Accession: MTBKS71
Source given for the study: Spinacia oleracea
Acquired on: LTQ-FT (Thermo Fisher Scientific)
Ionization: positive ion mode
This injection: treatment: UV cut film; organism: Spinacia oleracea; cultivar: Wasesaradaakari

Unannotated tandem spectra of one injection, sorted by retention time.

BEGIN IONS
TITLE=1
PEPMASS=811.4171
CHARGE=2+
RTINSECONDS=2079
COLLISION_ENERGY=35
308.1850 3
665.7889 14
666.5102 18
680.0548 70
680.9498 11
722.6255 18
727.6506 7
736.5818 100
737.3171 20
737.9739 3
788.0905 19
788.9511 4
793.3557 9
994.4346 6
1065.3940 10
1066.4541 7
1164.4611 19
1165.4441 17
1166.4143 5
1221.5051 10
1222.5015 11
END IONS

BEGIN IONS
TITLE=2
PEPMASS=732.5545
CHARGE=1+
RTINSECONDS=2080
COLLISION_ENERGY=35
311.1950 20
347.2089 14
369.4158 10
375.1730 15
392.2216 9
417.4665 6
448.1337 10
450.3030 52
453.4272 9
468.1408 48
476.2938 92
477.2480 22
495.8608 14
496.5649 100
504.1396 16
522.4645 16
549.4233 75
590.2502 17
591.6459 13
601.9433 17
603.4042 15
611.3647 17
656.8238 12
667.9639 21
675.4781 9
677.6276 12
686.2359 12
715.5516 58
END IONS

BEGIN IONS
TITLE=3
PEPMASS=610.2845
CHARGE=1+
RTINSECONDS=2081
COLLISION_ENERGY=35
174.1952 3
195.1240 19
236.1400 8
365.2246 15
366.2908 5
368.1486 11
397.2259 100
398.2186 24
434.1633 3
436.0790 13
448.1762 98
449.1351 21
577.1574 24
578.3087 9
END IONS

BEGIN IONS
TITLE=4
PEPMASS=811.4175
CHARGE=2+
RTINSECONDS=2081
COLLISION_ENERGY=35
308.2642 3
657.7584 4
666.0679 26
666.9222 3
680.0136 72
680.8925 15
722.2730 8
723.0081 10
727.5571 5
728.3434 3
736.5707 100
737.4572 20
788.0478 16
788.9214 5
793.2119 8
794.1498 3
994.2795 4
1065.4508 9
1066.4469 6
1164.4570 19
1165.4659 16
1166.5645 5
1221.4326 10
1222.4534 8
1223.4417 3
END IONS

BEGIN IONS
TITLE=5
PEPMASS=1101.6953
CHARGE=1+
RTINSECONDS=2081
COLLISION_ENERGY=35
339.1835 5
485.2240 10
486.2952 6
504.2103 6
514.2033 3
607.2755 11
647.2437 25
665.1838 100
891.3900 4
892.3732 4
1043.4590 18
1083.5763 19
END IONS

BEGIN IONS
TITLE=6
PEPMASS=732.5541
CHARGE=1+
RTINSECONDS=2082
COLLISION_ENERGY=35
300.2338 10
467.9721 10
476.3483 100
478.2837 84
494.3411 17
496.4566 8
504.1534 12
521.4154 4
527.3466 13
549.2740 15
590.0510 3
591.3836 24
606.5223 14
611.2562 11
628.4391 5
633.9520 4
685.4330 5
700.2151 9
END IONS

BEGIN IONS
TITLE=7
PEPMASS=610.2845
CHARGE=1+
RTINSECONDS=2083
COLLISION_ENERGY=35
174.2134 4
195.0637 18
236.1407 10
365.2271 13
366.2728 5
368.2912 11
369.2431 3
397.2279 96
398.2350 26
436.1049 11
448.2070 100
449.2126 22
577.2957 24
578.2548 9
592.2162 3
END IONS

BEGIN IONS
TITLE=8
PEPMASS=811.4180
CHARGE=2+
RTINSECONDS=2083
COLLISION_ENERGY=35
308.1087 4
666.0933 31
667.0120 6
680.0887 91
680.9788 14
722.7021 22
723.3654 4
727.7560 9
728.5590 4
736.2961 49
737.0696 100
788.1841 19
789.0381 6
793.6011 14
994.3956 4
995.4001 4
1065.3191 10
1066.3630 8
1164.4265 21
1165.4624 20
1166.4672 7
1221.5530 10
1222.4714 12
1223.4746 4
END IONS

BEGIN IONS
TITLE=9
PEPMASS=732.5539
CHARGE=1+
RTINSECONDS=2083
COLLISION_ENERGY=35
395.3246 9
417.3298 7
450.2592 33
468.4547 19
476.3176 100
478.2933 73
496.4465 69
504.4736 30
549.7315 15
585.7008 8
589.2072 12
590.4489 5
602.0851 21
603.3419 5
607.6187 48
663.6434 18
688.3342 6
END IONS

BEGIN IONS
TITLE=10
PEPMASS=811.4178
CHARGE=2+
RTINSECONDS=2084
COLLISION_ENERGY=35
308.1972 4
666.0374 25
666.9821 4
680.0273 73
680.9332 11
722.3232 8
722.9514 10
727.6005 6
736.5730 100
737.4520 21
788.0815 21
792.7664 3
793.5682 11
994.4006 5
1065.4058 10
1066.4244 5
1164.4225 23
1165.4878 16
1166.4987 5
1221.4807 11
1222.5443 9
END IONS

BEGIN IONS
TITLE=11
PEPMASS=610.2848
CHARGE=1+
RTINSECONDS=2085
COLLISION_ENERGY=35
195.1082 20
236.1734 7
365.2218 13
366.2450 6
368.2390 11
369.2715 3
397.2669 99
398.3552 21
436.0820 13
448.1794 100
449.3158 25
577.2252 22
578.3401 11
END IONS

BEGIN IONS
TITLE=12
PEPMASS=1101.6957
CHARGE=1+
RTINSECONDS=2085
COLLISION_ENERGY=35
339.1229 6
485.3012 12
486.2134 7
504.1580 3
607.2897 12
632.2456 5
647.2616 30
665.2502 100
891.2664 4
892.1831 6
970.4253 3
988.3206 4
1043.3844 19
1083.4467 23
END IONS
